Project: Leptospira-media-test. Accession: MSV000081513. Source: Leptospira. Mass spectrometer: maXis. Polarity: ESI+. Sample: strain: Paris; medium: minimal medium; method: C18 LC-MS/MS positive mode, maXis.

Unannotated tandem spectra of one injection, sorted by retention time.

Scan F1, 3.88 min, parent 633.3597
| m/z | rel. int. |
|---|---|
| 133.086 | 100 |
| 630.327 | 73 |
| 89.060 | 73 |
| 630.832 | 38 |
| 177.113 | 32 |
| 631.333 | 19 |
| 437.238 | 17 |
| 155.070 | 16 |
| 393.210 | 16 |
| 111.044 | 15 |
| 481.269 | 11 |
| 137.058 | 11 |
| 287.151 | 10 |
| 199.098 | 10 |

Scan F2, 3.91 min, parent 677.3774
| m/z | rel. int. |
|---|---|
| 674.356 | 100 |
| 674.858 | 65 |
| 133.086 | 32 |
| 675.356 | 26 |
| 89.060 | 18 |
| 437.236 | 13 |
| 481.263 | 13 |
| 177.113 | 12 |
| 305.159 | 11 |
| 393.210 | 9 |
| 525.285 | 8 |
| 675.854 | 7 |
| 349.187 | 7 |
| 261.131 | 7 |

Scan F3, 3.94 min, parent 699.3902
| m/z | rel. int. |
|---|---|
| 696.369 | 100 |
| 696.869 | 54 |
| 697.370 | 38 |
| 133.086 | 36 |
| 89.059 | 18 |
| 177.113 | 18 |
| 481.264 | 14 |
| 437.236 | 13 |
| 393.210 | 12 |
| 349.182 | 11 |
| 525.288 | 11 |
| 697.868 | 9 |
| 305.156 | 9 |
| 569.318 | 7 |

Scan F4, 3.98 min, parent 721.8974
| m/z | rel. int. |
|---|---|
| 721.891 | 100 |
| 718.382 | 28 |
| 718.883 | 27 |
| 719.386 | 19 |
| 133.087 | 17 |
| 437.236 | 11 |
| 481.265 | 9 |
| 719.883 | 7 |
| 177.114 | 7 |
| 393.208 | 6 |
| 349.186 | 6 |
| 525.286 | 6 |
| 569.315 | 5 |
| 89.061 | 4 |

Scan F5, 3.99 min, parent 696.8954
| m/z | rel. int. |
|---|---|
| 133.088 | 100 |
| 89.061 | 46 |
| 177.112 | 26 |
| 87.045 | 12 |
| 199.098 | 11 |
| 131.071 | 10 |
| 327.200 | 9 |
| 419.237 | 9 |
| 287.149 | 9 |
| 481.262 | 9 |
| 261.132 | 9 |
| 155.075 | 9 |
| 375.205 | 8 |
| 525.294 | 8 |

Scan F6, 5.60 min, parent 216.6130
| m/z | rel. int. |
|---|---|
| 194.071 | 100 |
| 176.061 | 67 |
| 209.099 | 55 |
| 192.089 | 34 |
| 158.049 | 21 |
| 202.093 | 20 |
| 201.094 | 19 |
| 195.084 | 18 |

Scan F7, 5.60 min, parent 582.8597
| m/z | rel. int. |
|---|---|
| 404.239 | 100 |
| 404.741 | 51 |
| 395.234 | 51 |
| 395.736 | 27 |
| 405.241 | 15 |
| 396.237 | 6 |
| 415.747 | 3 |
| 406.236 | 3 |
| 405.741 | 3 |
| 432.221 | 2 |
| 398.243 | 2 |
| 396.741 | 1 |
| 395.478 | 1 |
| 395.444 | 1 |

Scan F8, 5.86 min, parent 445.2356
| m/z | rel. int. |
|---|---|
| 405.203 | 100 |
| 285.243 | 65 |
| 421.166 | 38 |
| 439.179 | 32 |
| 308.946 | 26 |
| 364.973 | 18 |
| 387.191 | 12 |
| 154.943 | 12 |
| 195.002 | 12 |
| 172.952 | 10 |
| 406.205 | 10 |
| 286.245 | 10 |
| 190.964 | 10 |
| 326.953 | 9 |

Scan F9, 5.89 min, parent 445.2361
| m/z | rel. int. |
|---|---|
| 405.203 | 100 |
| 285.244 | 61 |
| 421.166 | 36 |
| 439.179 | 30 |
| 308.945 | 21 |
| 195.001 | 16 |
| 406.204 | 14 |
| 387.189 | 12 |
| 364.976 | 11 |
| 228.980 | 10 |
| 326.951 | 9 |
| 172.954 | 9 |
| 286.246 | 7 |
| 210.970 | 7 |

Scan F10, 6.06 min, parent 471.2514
| m/z | rel. int. |
|---|---|
| 431.218 | 100 |
| 447.181 | 55 |
| 311.258 | 39 |
| 448.184 | 16 |
| 413.209 | 11 |
| 465.194 | 9 |
| 432.221 | 9 |
| 195.002 | 9 |
| 172.955 | 6 |
| 120.969 | 6 |
| 228.980 | 5 |
| 312.261 | 5 |
| 308.945 | 5 |
| 351.253 | 4 |

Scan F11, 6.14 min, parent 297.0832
| m/z | rel. int. |
|---|---|
| 283.030 | 100 |
| 267.000 | 70 |
| 281.051 | 41 |
| 225.044 | 36 |
| 265.022 | 22 |
| 284.031 | 19 |
| 285.026 | 17 |
| 226.045 | 16 |
| 268.003 | 14 |
| 248.988 | 12 |
| 207.035 | 8 |
| 73.049 | 8 |
| 91.058 | 7 |
| 247.015 | 6 |

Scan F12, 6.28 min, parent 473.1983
| m/z | rel. int. |
|---|---|
| 337.275 | 100 |
| 299.257 | 65 |
| 473.198 | 22 |
| 306.280 | 18 |
| 300.266 | 11 |
| 337.206 | 10 |
| 81.071 | 9 |
| 95.087 | 9 |
| 228.977 | 8 |
| 155.009 | 8 |
| 136.933 | 6 |
| 121.102 | 5 |
| 123.116 | 5 |
| 98.985 | 5 |

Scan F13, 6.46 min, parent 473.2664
| m/z | rel. int. |
|---|---|
| 433.233 | 100 |
| 313.274 | 51 |
| 449.199 | 38 |
| 467.208 | 31 |
| 308.945 | 25 |
| 415.224 | 13 |
| 434.237 | 13 |
| 228.978 | 11 |
| 195.003 | 10 |
| 364.973 | 9 |
| 314.281 | 9 |
| 326.955 | 8 |
| 450.201 | 7 |
| 270.929 | 6 |

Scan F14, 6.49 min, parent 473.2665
| m/z | rel. int. |
|---|---|
| 433.233 | 100 |
| 313.274 | 59 |
| 449.197 | 33 |
| 308.945 | 25 |
| 467.213 | 25 |
| 195.004 | 19 |
| 434.233 | 13 |
| 415.221 | 12 |
| 364.971 | 11 |
| 228.978 | 9 |
| 314.280 | 9 |
| 190.961 | 8 |
| 468.209 | 8 |
| 154.942 | 8 |

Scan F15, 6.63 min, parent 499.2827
| m/z | rel. int. |
|---|---|
| 475.213 | 100 |
| 459.249 | 76 |
| 339.289 | 36 |
| 476.218 | 26 |
| 460.255 | 12 |
| 308.946 | 10 |
| 441.239 | 9 |
| 195.005 | 9 |
| 493.225 | 8 |
| 228.980 | 6 |
| 364.973 | 6 |
| 339.221 | 6 |
| 457.208 | 6 |
| 340.294 | 6 |

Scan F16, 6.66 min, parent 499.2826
| m/z | rel. int. |
|---|---|
| 459.249 | 100 |
| 475.214 | 98 |
| 339.291 | 53 |
| 476.217 | 23 |
| 460.253 | 16 |
| 441.239 | 14 |
| 308.944 | 11 |
| 457.205 | 10 |
| 340.294 | 10 |
| 493.222 | 9 |
| 228.982 | 8 |
| 364.969 | 6 |
| 419.189 | 6 |
| 313.276 | 6 |

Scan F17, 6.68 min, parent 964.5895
| m/z | rel. int. |
|---|---|
| 480.309 | 100 |
| 339.290 | 91 |
| 313.275 | 47 |
| 481.311 | 29 |
| 462.298 | 24 |
| 340.294 | 21 |
| 419.258 | 8 |
| 308.298 | 7 |
| 216.065 | 7 |
| 314.278 | 5 |
| 463.301 | 5 |
| 482.318 | 5 |
| 155.012 | 4 |
| 341.298 | 3 |

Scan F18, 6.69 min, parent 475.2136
| m/z | rel. int. |
|---|---|
| 339.290 | 100 |
| 308.294 | 28 |
| 475.215 | 21 |
| 228.979 | 5 |
| 339.230 | 5 |
| 154.943 | 4 |
| 155.012 | 4 |
| 190.967 | 3 |
| 135.115 | 3 |
| 98.986 | 3 |
| 107.083 | 3 |
| 247.241 | 3 |
| 81.068 | 3 |

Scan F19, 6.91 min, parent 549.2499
| m/z | rel. int. |
|---|---|
| 475.213 | 100 |
| 476.216 | 22 |
| 457.207 | 20 |
| 343.091 | 12 |
| 493.224 | 12 |
| 228.979 | 12 |
| 549.249 | 11 |
| 210.968 | 8 |
| 246.987 | 8 |
| 334.085 | 8 |
| 457.706 | 7 |
| 357.238 | 6 |
| 458.216 | 6 |
| 339.220 | 6 |

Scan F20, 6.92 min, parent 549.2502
| m/z | rel. int. |
|---|---|
| 475.213 | 100 |
| 476.214 | 24 |
| 457.203 | 21 |
| 228.980 | 11 |
| 343.091 | 8 |
| 549.256 | 7 |
| 493.220 | 7 |
| 339.222 | 7 |
| 246.990 | 7 |
| 210.969 | 6 |
| 494.229 | 5 |
| 477.222 | 4 |
| 192.959 | 4 |
| 190.962 | 4 |

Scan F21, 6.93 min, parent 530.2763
| m/z | rel. int. |
|---|---|
| 339.290 | 100 |
| 195.003 | 59 |
| 176.993 | 29 |
| 340.292 | 13 |
| 441.238 | 11 |
| 269.038 | 10 |
| 475.213 | 9 |
| 97.101 | 6 |
| 173.021 | 5 |
| 459.248 | 5 |
| 437.198 | 5 |
| 515.278 | 5 |
| 135.116 | 4 |
| 339.226 | 4 |

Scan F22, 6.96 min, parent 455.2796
| m/z | rel. int. |
|---|---|
| 313.275 | 100 |
| 283.263 | 64 |
| 314.278 | 32 |
| 284.268 | 20 |
| 155.009 | 10 |
| 143.015 | 9 |
| 258.252 | 6 |
| 239.234 | 6 |
| 98.986 | 6 |

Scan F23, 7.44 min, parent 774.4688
| m/z | rel. int. |
|---|---|
| 774.463 | 100 |
| 283.261 | 38 |
| 771.966 | 15 |
| 771.450 | 15 |
| 284.266 | 11 |
| 133.085 | 9 |
| 89.060 | 6 |

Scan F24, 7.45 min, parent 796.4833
| m/z | rel. int. |
|---|---|
| 796.481 | 100 |
| 283.265 | 46 |
| 133.087 | 12 |
| 793.470 | 12 |
| 793.971 | 9 |
| 794.483 | 8 |
| 284.262 | 6 |
| 437.236 | 6 |

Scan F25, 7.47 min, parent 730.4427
| m/z | rel. int. |
|---|---|
| 730.439 | 100 |
| 283.265 | 43 |
| 727.431 | 21 |
| 133.088 | 11 |
| 727.942 | 10 |
| 728.430 | 8 |
| 284.263 | 8 |
| 89.061 | 8 |
| 243.123 | 6 |
| 177.113 | 5 |
| 728.942 | 4 |
| 309.280 | 4 |
| 305.150 | 4 |

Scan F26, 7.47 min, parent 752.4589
| m/z | rel. int. |
|---|---|
| 752.450 | 100 |
| 283.265 | 55 |
| 749.445 | 18 |
| 133.086 | 15 |
| 749.941 | 13 |
| 284.266 | 11 |
| 750.450 | 5 |

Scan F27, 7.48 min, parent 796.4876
| m/z | rel. int. |
|---|---|
| 796.478 | 100 |
| 283.264 | 43 |
| 793.475 | 18 |
| 793.969 | 16 |
| 794.494 | 11 |
| 284.266 | 9 |
| 794.463 | 9 |
| 133.087 | 7 |
| 291.228 | 4 |
| 89.057 | 4 |
| 794.979 | 4 |
| 309.276 | 4 |
| 349.189 | 4 |
| 155.073 | 3 |

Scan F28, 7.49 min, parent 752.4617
| m/z | rel. int. |
|---|---|
| 752.453 | 100 |
| 283.262 | 46 |
| 749.447 | 20 |
| 749.944 | 11 |
| 133.084 | 10 |
| 284.264 | 8 |
| 89.061 | 7 |
| 750.439 | 6 |
| 525.289 | 6 |
| 177.114 | 5 |
| 481.269 | 3 |
| 123.118 | 3 |
| 285.268 | 3 |
| 569.316 | 2 |

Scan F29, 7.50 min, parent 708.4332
| m/z | rel. int. |
|---|---|
| 708.427 | 100 |
| 283.264 | 45 |
| 705.414 | 19 |
| 133.087 | 14 |
| 705.924 | 11 |
| 284.269 | 9 |
| 706.413 | 7 |
| 437.237 | 6 |
| 309.279 | 5 |
| 155.073 | 4 |
| 525.272 | 3 |
| 89.061 | 3 |

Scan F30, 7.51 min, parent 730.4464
| m/z | rel. int. |
|---|---|
| 730.439 | 100 |
| 283.264 | 48 |
| 727.434 | 16 |
| 727.936 | 15 |
| 133.087 | 9 |
| 728.436 | 9 |
| 284.267 | 6 |
| 89.065 | 5 |
| 708.757 | 4 |
| 177.111 | 3 |
| 310.281 | 3 |
| 393.207 | 3 |
| 309.279 | 3 |
| 437.233 | 3 |

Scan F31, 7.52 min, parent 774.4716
| m/z | rel. int. |
|---|---|
| 774.464 | 100 |
| 283.263 | 56 |
| 284.267 | 14 |
| 771.962 | 13 |
| 771.456 | 12 |
| 133.086 | 10 |
| 772.459 | 10 |
| 177.113 | 6 |
| 89.061 | 3 |
| 641.326 | 3 |
| 285.266 | 2 |
| 375.203 | 2 |
| 749.454 | 2 |
| 525.291 | 2 |

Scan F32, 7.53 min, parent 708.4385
| m/z | rel. int. |
|---|---|
| 283.264 | 100 |
| 705.415 | 28 |
| 705.920 | 27 |
| 133.088 | 26 |
| 284.267 | 19 |
| 706.420 | 17 |
| 89.060 | 13 |
| 239.236 | 8 |
| 309.279 | 8 |
| 481.265 | 8 |
| 706.923 | 7 |
| 87.045 | 6 |
| 287.150 | 5 |
| 594.622 | 5 |

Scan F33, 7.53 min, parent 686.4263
| m/z | rel. int. |
|---|---|
| 283.264 | 100 |
| 683.407 | 34 |
| 133.086 | 29 |
| 683.903 | 24 |
| 284.268 | 20 |
| 309.280 | 18 |
| 89.060 | 17 |
| 684.419 | 11 |
| 177.112 | 11 |
| 243.122 | 8 |
| 239.241 | 7 |
| 555.289 | 6 |
| 665.393 | 6 |

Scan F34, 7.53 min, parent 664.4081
| m/z | rel. int. |
|---|---|
| 664.401 | 100 |
| 283.262 | 49 |
| 661.391 | 27 |
| 133.087 | 15 |
| 661.894 | 14 |
| 622.026 | 14 |
| 284.265 | 10 |
| 309.276 | 10 |
| 287.149 | 8 |
| 662.895 | 5 |
| 662.722 | 5 |
| 87.037 | 4 |
| 641.718 | 4 |
| 393.210 | 4 |

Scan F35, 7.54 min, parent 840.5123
| m/z | rel. int. |
|---|---|
| 840.507 | 100 |
| 283.264 | 56 |
| 838.000 | 18 |
| 837.497 | 14 |
| 284.267 | 10 |
| 133.085 | 8 |
| 838.499 | 8 |
| 177.114 | 7 |
| 255.232 | 5 |
| 774.964 | 4 |
| 809.478 | 4 |
| 525.291 | 4 |
| 311.294 | 3 |
| 818.994 | 3 |

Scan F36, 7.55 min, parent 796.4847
| m/z | rel. int. |
|---|---|
| 796.480 | 100 |
| 283.264 | 63 |
| 793.974 | 15 |
| 793.473 | 14 |
| 284.266 | 13 |
| 794.479 | 8 |
| 133.086 | 8 |
| 89.060 | 6 |
| 255.233 | 5 |
| 177.113 | 4 |
| 794.977 | 4 |
| 481.266 | 4 |
| 311.295 | 3 |
| 375.202 | 2 |

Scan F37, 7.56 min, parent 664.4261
| m/z | rel. int. |
|---|---|
| 283.264 | 100 |
| 661.397 | 25 |
| 661.886 | 20 |
| 284.267 | 20 |
| 133.088 | 18 |
| 309.278 | 17 |
| 89.053 | 12 |
| 662.401 | 10 |
| 622.024 | 10 |
| 662.720 | 7 |
| 177.119 | 7 |
| 349.179 | 6 |
| 247.207 | 6 |
| 641.711 | 5 |

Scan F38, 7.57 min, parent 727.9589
| m/z | rel. int. |
|---|---|
| 283.264 | 100 |
| 284.263 | 12 |
| 133.087 | 11 |
| 177.113 | 8 |
| 89.061 | 7 |
| 724.429 | 4 |
| 309.278 | 4 |
| 419.224 | 3 |
| 331.179 | 3 |
| 285.257 | 3 |

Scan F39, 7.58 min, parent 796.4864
| m/z | rel. int. |
|---|---|
| 796.477 | 100 |
| 283.264 | 75 |
| 793.963 | 14 |
| 284.267 | 13 |
| 793.470 | 13 |
| 133.086 | 10 |
| 794.473 | 9 |
| 794.984 | 4 |
| 309.282 | 4 |
| 89.060 | 4 |
| 255.233 | 4 |
| 177.113 | 4 |
| 155.065 | 3 |
| 311.287 | 3 |

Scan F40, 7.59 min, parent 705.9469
| m/z | rel. int. |
|---|---|
| 283.264 | 100 |
| 133.085 | 19 |
| 284.267 | 15 |
| 177.111 | 8 |
| 309.273 | 8 |
| 89.060 | 6 |
| 291.240 | 5 |
| 243.124 | 4 |
| 184.073 | 4 |
| 481.263 | 3 |
| 310.279 | 3 |
| 664.725 | 3 |
| 569.305 | 3 |

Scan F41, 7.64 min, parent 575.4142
| m/z | rel. int. |
|---|---|
| 575.415 | 100 |
| 283.263 | 8 |
| 284.271 | 4 |
| 111.044 | 4 |
| 573.336 | 3 |
| 573.845 | 3 |

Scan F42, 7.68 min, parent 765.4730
| m/z | rel. int. |
|---|---|
| 309.281 | 100 |
| 283.264 | 42 |
| 762.454 | 41 |
| 762.960 | 38 |
| 133.087 | 38 |
| 310.282 | 24 |
| 763.453 | 19 |
| 177.115 | 17 |
| 730.444 | 14 |
| 277.103 | 13 |
| 265.256 | 12 |
| 284.267 | 11 |
| 708.408 | 11 |
| 309.163 | 10 |

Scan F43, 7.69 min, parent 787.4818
| m/z | rel. int. |
|---|---|
| 309.279 | 100 |
| 784.966 | 23 |
| 310.281 | 23 |
| 133.087 | 20 |
| 311.296 | 15 |
| 784.458 | 15 |
| 177.113 | 13 |
| 785.458 | 12 |
| 785.968 | 11 |
| 730.932 | 6 |
| 283.258 | 6 |

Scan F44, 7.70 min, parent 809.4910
| m/z | rel. int. |
|---|---|
| 809.485 | 100 |
| 309.280 | 66 |
| 310.281 | 15 |
| 806.980 | 15 |
| 806.477 | 13 |
| 133.087 | 12 |
| 89.062 | 7 |
| 807.479 | 7 |
| 311.292 | 6 |
| 177.112 | 5 |
| 265.255 | 5 |
| 481.263 | 3 |
| 752.439 | 3 |
| 155.070 | 3 |

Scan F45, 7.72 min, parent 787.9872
| m/z | rel. int. |
|---|---|
| 309.279 | 100 |
| 310.285 | 21 |
| 784.968 | 17 |
| 784.467 | 16 |
| 785.457 | 14 |
| 133.083 | 11 |
| 437.241 | 9 |
| 311.290 | 7 |
| 175.098 | 7 |
| 265.251 | 6 |
| 786.461 | 6 |
| 730.425 | 6 |

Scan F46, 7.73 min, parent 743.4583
| m/z | rel. int. |
|---|---|
| 743.449 | 100 |
| 309.277 | 46 |
| 740.944 | 15 |
| 740.441 | 13 |
| 133.086 | 11 |
| 310.279 | 10 |
| 177.115 | 10 |
| 603.533 | 9 |
| 283.266 | 8 |
| 741.435 | 6 |
| 311.291 | 6 |

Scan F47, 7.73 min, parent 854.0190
| m/z | rel. int. |
|---|---|
| 854.016 | 100 |
| 309.279 | 41 |
| 851.513 | 16 |
| 851.003 | 12 |
| 850.503 | 11 |
| 310.280 | 9 |
| 89.061 | 6 |
| 177.113 | 6 |
| 133.085 | 5 |
| 311.288 | 5 |
| 787.479 | 5 |

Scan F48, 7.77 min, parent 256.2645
| m/z | rel. int. |
|---|---|
| 256.266 | 100 |
| 102.093 | 12 |
| 88.075 | 6 |
| 116.108 | 6 |

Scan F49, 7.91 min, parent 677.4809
| m/z | rel. int. |
|---|---|
| 677.482 | 100 |
| 311.292 | 17 |
| 312.293 | 4 |

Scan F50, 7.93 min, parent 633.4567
| m/z | rel. int. |
|---|---|
| 633.457 | 100 |
| 311.301 | 5 |

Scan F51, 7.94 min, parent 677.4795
| m/z | rel. int. |
|---|---|
| 677.484 | 100 |
| 311.295 | 12 |
| 675.411 | 6 |
| 675.898 | 4 |

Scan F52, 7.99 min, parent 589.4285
| m/z | rel. int. |
|---|---|
| 589.429 | 100 |
| 311.296 | 5 |

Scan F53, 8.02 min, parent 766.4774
| m/z | rel. int. |
|---|---|
| 766.466 | 100 |
| 311.297 | 29 |
| 133.087 | 10 |
| 763.489 | 7 |
| 763.964 | 7 |
| 312.298 | 6 |

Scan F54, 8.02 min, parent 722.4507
| m/z | rel. int. |
|---|---|
| 722.443 | 100 |
| 311.295 | 44 |
| 133.086 | 11 |
| 578.522 | 10 |
| 577.513 | 9 |
| 312.301 | 8 |
| 579.530 | 8 |
| 719.432 | 5 |

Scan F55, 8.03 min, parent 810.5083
| m/z | rel. int. |
|---|---|
| 311.296 | 100 |
| 133.086 | 28 |
| 807.997 | 22 |
| 312.292 | 17 |
| 808.479 | 16 |
| 807.487 | 16 |
| 807.438 | 9 |
| 375.205 | 8 |

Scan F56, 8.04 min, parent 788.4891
| m/z | rel. int. |
|---|---|
| 788.481 | 100 |
| 311.295 | 58 |
| 312.296 | 12 |
| 133.085 | 8 |
| 786.471 | 6 |
| 785.973 | 6 |
| 155.072 | 4 |
| 177.109 | 4 |
| 785.461 | 4 |

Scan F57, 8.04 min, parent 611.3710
| m/z | rel. int. |
|---|---|
| 611.369 | 100 |
| 311.295 | 19 |
| 283.265 | 10 |
| 609.357 | 6 |

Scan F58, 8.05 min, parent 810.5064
| m/z | rel. int. |
|---|---|
| 311.296 | 100 |
| 312.300 | 23 |
| 807.488 | 13 |
| 177.110 | 13 |
| 133.087 | 11 |
| 807.986 | 11 |
| 89.061 | 11 |
| 313.300 | 7 |
| 221.130 | 6 |

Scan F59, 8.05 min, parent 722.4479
| m/z | rel. int. |
|---|---|
| 722.444 | 100 |
| 311.294 | 51 |
| 578.522 | 32 |
| 720.439 | 8 |
| 312.300 | 8 |
| 177.110 | 5 |
| 578.468 | 5 |

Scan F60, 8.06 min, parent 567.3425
| m/z | rel. int. |
|---|---|
| 567.344 | 100 |
| 283.265 | 22 |
| 311.294 | 5 |
| 284.263 | 4 |
| 133.086 | 3 |
| 564.833 | 3 |
| 196.090 | 2 |

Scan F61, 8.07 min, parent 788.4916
| m/z | rel. int. |
|---|---|
| 788.482 | 100 |
| 311.294 | 48 |
| 133.086 | 16 |
| 312.299 | 11 |
| 785.467 | 6 |
| 785.976 | 5 |
| 134.091 | 3 |
| 786.466 | 3 |
| 177.116 | 3 |

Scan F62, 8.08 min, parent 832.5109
| m/z | rel. int. |
|---|---|
| 832.507 | 100 |
| 311.295 | 57 |
| 312.298 | 19 |
| 830.003 | 11 |
| 133.084 | 9 |
| 829.500 | 9 |
| 311.248 | 5 |
| 177.110 | 4 |
| 178.117 | 3 |
| 744.964 | 3 |
| 830.529 | 3 |
| 766.474 | 3 |
| 89.062 | 3 |
| 482.267 | 3 |

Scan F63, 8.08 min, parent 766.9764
| m/z | rel. int. |
|---|---|
| 766.972 | 100 |
| 311.294 | 58 |
| 312.302 | 17 |
| 133.087 | 11 |
| 763.959 | 7 |
| 763.460 | 6 |
| 177.113 | 4 |
| 311.236 | 3 |
| 375.208 | 3 |
| 765.452 | 3 |

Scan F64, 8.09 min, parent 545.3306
| m/z | rel. int. |
|---|---|
| 545.330 | 100 |
| 283.263 | 21 |
| 284.265 | 5 |
| 311.291 | 4 |

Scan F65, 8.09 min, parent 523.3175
| m/z | rel. int. |
|---|---|
| 523.316 | 100 |
| 283.264 | 39 |
| 284.268 | 8 |
| 133.088 | 3 |
| 311.290 | 3 |

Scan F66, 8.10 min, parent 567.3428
| m/z | rel. int. |
|---|---|
| 567.342 | 100 |
| 283.264 | 17 |
| 311.299 | 15 |
| 284.266 | 6 |
| 565.339 | 5 |
| 564.331 | 5 |
| 309.271 | 4 |
| 173.079 | 3 |

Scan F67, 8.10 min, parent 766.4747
| m/z | rel. int. |
|---|---|
| 766.468 | 100 |
| 311.295 | 73 |
| 312.299 | 15 |
| 133.087 | 8 |
| 89.061 | 7 |
| 763.455 | 6 |
| 177.113 | 6 |
| 763.957 | 5 |
| 764.462 | 5 |
| 287.149 | 4 |
| 331.175 | 3 |
| 481.267 | 2 |

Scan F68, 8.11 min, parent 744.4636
| m/z | rel. int. |
|---|---|
| 744.455 | 100 |
| 311.295 | 66 |
| 312.299 | 14 |
| 741.445 | 12 |
| 741.952 | 12 |
| 133.085 | 9 |
| 603.529 | 7 |
| 89.060 | 5 |
| 742.431 | 4 |
| 331.171 | 3 |
| 155.072 | 3 |
| 177.112 | 2 |
| 178.117 | 2 |
| 604.530 | 2 |

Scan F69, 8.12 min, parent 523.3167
| m/z | rel. int. |
|---|---|
| 523.315 | 100 |
| 283.264 | 33 |
| 284.265 | 4 |

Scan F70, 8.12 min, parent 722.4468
| m/z | rel. int. |
|---|---|
| 722.440 | 100 |
| 311.295 | 46 |
| 312.299 | 14 |
| 578.519 | 12 |
| 133.089 | 10 |
| 579.524 | 7 |
| 719.444 | 5 |
| 719.925 | 5 |
| 177.113 | 5 |
| 89.061 | 4 |
| 720.435 | 4 |
| 155.070 | 3 |
| 309.277 | 3 |
| 577.516 | 3 |

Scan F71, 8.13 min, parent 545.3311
| m/z | rel. int. |
|---|---|
| 545.329 | 100 |
| 283.265 | 36 |
| 284.265 | 11 |
| 543.161 | 10 |
| 309.281 | 7 |
| 311.293 | 6 |

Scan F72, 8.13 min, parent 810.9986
| m/z | rel. int. |
|---|---|
| 810.997 | 100 |
| 311.295 | 64 |
| 133.086 | 15 |
| 312.297 | 12 |
| 807.992 | 4 |
| 807.497 | 4 |
| 177.112 | 4 |
| 808.491 | 3 |
| 131.069 | 3 |
| 89.059 | 3 |
| 287.150 | 3 |
| 722.433 | 3 |
| 437.238 | 2 |
| 375.197 | 2 |

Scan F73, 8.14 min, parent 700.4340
| m/z | rel. int. |
|---|---|
| 700.427 | 100 |
| 311.294 | 52 |
| 312.297 | 14 |
| 133.086 | 8 |
| 89.061 | 7 |
| 697.416 | 6 |
| 697.920 | 5 |
| 177.113 | 4 |
| 698.415 | 4 |
| 137.057 | 3 |
| 184.075 | 3 |
| 95.091 | 3 |

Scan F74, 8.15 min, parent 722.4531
| m/z | rel. int. |
|---|---|
| 311.295 | 100 |
| 312.298 | 29 |
| 133.085 | 15 |
| 719.429 | 15 |
| 578.526 | 14 |
| 719.933 | 12 |
| 89.061 | 8 |
| 720.432 | 7 |
| 177.113 | 6 |
| 579.523 | 4 |
| 577.520 | 4 |
| 87.045 | 3 |
| 331.172 | 3 |
| 81.071 | 3 |

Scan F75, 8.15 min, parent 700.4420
| m/z | rel. int. |
|---|---|
| 311.294 | 100 |
| 312.298 | 24 |
| 133.087 | 16 |
| 697.414 | 13 |
| 89.060 | 12 |
| 177.112 | 9 |
| 184.073 | 8 |
| 287.150 | 7 |
| 698.423 | 6 |
| 309.277 | 5 |
| 697.923 | 5 |

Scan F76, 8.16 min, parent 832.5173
| m/z | rel. int. |
|---|---|
| 832.505 | 100 |
| 311.294 | 71 |
| 312.301 | 11 |
| 133.086 | 10 |
| 829.496 | 9 |
| 766.468 | 6 |
| 830.003 | 6 |
| 830.499 | 5 |
| 744.961 | 4 |
| 766.962 | 3 |
| 177.113 | 3 |
| 89.059 | 3 |
| 722.431 | 3 |
| 111.045 | 2 |

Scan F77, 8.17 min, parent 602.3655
| m/z | rel. int. |
|---|---|
| 602.364 | 100 |
| 309.277 | 19 |
| 311.291 | 6 |
| 310.284 | 6 |
| 312.297 | 2 |
| 133.086 | 2 |
| 265.254 | 2 |

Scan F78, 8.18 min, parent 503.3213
| m/z | rel. int. |
|---|---|
| 503.320 | 100 |
| 283.263 | 32 |
| 501.307 | 23 |
| 500.366 | 12 |
| 501.803 | 11 |
| 284.270 | 9 |
| 217.103 | 8 |
| 218.105 | 7 |
| 501.366 | 6 |
| 500.309 | 6 |

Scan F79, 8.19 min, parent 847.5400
| m/z | rel. int. |
|---|---|
| 847.537 | 100 |
| 311.297 | 4 |
| 766.473 | 2 |
| 788.984 | 2 |
| 284.263 | 2 |
| 788.485 | 1 |
| 283.262 | 1 |
| 766.980 | 1 |
| 133.088 | 1 |
| 722.436 | 1 |
| 810.979 | 1 |
| 312.301 | 1 |
| 767.482 | 1 |
| 845.514 | 1 |

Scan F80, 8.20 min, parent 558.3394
| m/z | rel. int. |
|---|---|
| 558.339 | 100 |
| 309.279 | 28 |
| 310.286 | 6 |
| 311.298 | 4 |
| 555.324 | 2 |
| 89.059 | 2 |
| 177.113 | 2 |
| 109.104 | 2 |

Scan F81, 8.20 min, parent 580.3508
| m/z | rel. int. |
|---|---|
| 580.351 | 100 |
| 309.277 | 15 |
| 310.281 | 6 |
| 577.343 | 2 |

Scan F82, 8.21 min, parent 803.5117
| m/z | rel. int. |
|---|---|
| 803.512 | 100 |
| 311.295 | 7 |
| 744.453 | 2 |
| 766.967 | 2 |
| 722.943 | 2 |
| 744.955 | 2 |
| 766.471 | 2 |
| 283.261 | 1 |
| 284.276 | 1 |
| 133.088 | 1 |
| 312.280 | 1 |
| 745.453 | 1 |
| 722.435 | 1 |
| 620.316 | 1 |

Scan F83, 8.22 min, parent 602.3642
| m/z | rel. int. |
|---|---|
| 602.362 | 100 |
| 309.280 | 44 |
| 310.282 | 12 |
| 311.292 | 8 |
| 144.076 | 4 |

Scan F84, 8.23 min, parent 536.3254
| m/z | rel. int. |
|---|---|
| 536.325 | 100 |
| 309.278 | 26 |
| 310.284 | 10 |
| 311.287 | 3 |
| 534.312 | 3 |

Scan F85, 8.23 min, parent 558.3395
| m/z | rel. int. |
|---|---|
| 558.338 | 100 |
| 309.279 | 28 |
| 310.275 | 5 |
| 555.335 | 2 |
| 556.325 | 2 |

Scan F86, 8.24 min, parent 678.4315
| m/z | rel. int. |
|---|---|
| 311.295 | 100 |
| 312.299 | 11 |
| 675.419 | 8 |
| 133.085 | 7 |
| 89.059 | 7 |
| 177.113 | 6 |
| 675.915 | 5 |
| 676.421 | 3 |

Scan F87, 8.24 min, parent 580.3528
| m/z | rel. int. |
|---|---|
| 580.349 | 100 |
| 309.281 | 72 |
| 310.286 | 13 |
| 89.061 | 6 |
| 577.348 | 6 |
| 578.005 | 6 |
| 142.126 | 6 |

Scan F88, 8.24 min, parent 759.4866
| m/z | rel. int. |
|---|---|
| 759.485 | 100 |
| 311.295 | 11 |
| 283.263 | 5 |
| 312.299 | 5 |
| 700.928 | 4 |
| 722.438 | 2 |
| 309.279 | 2 |
| 678.915 | 2 |
| 700.445 | 2 |
| 133.085 | 2 |
| 701.436 | 2 |
| 757.464 | 2 |
| 756.461 | 2 |

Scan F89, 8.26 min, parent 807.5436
| m/z | rel. int. |
|---|---|
| 807.544 | 100 |
| 311.293 | 3 |
| 284.268 | 3 |
| 804.509 | 3 |
| 805.524 | 3 |
| 283.261 | 2 |
| 722.446 | 1 |
| 312.295 | 1 |
| 803.500 | 1 |

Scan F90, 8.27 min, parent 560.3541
| m/z | rel. int. |
|---|---|
| 560.352 | 100 |
| 558.336 | 45 |
| 309.280 | 25 |
| 558.837 | 23 |
| 310.284 | 8 |
| 311.299 | 5 |
| 89.061 | 4 |

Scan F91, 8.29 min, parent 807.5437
| m/z | rel. int. |
|---|---|
| 807.544 | 100 |
| 805.519 | 3 |
| 804.509 | 3 |
| 309.282 | 2 |
| 722.943 | 2 |
| 284.267 | 2 |
| 283.264 | 1 |
| 722.463 | 1 |
| 803.507 | 1 |
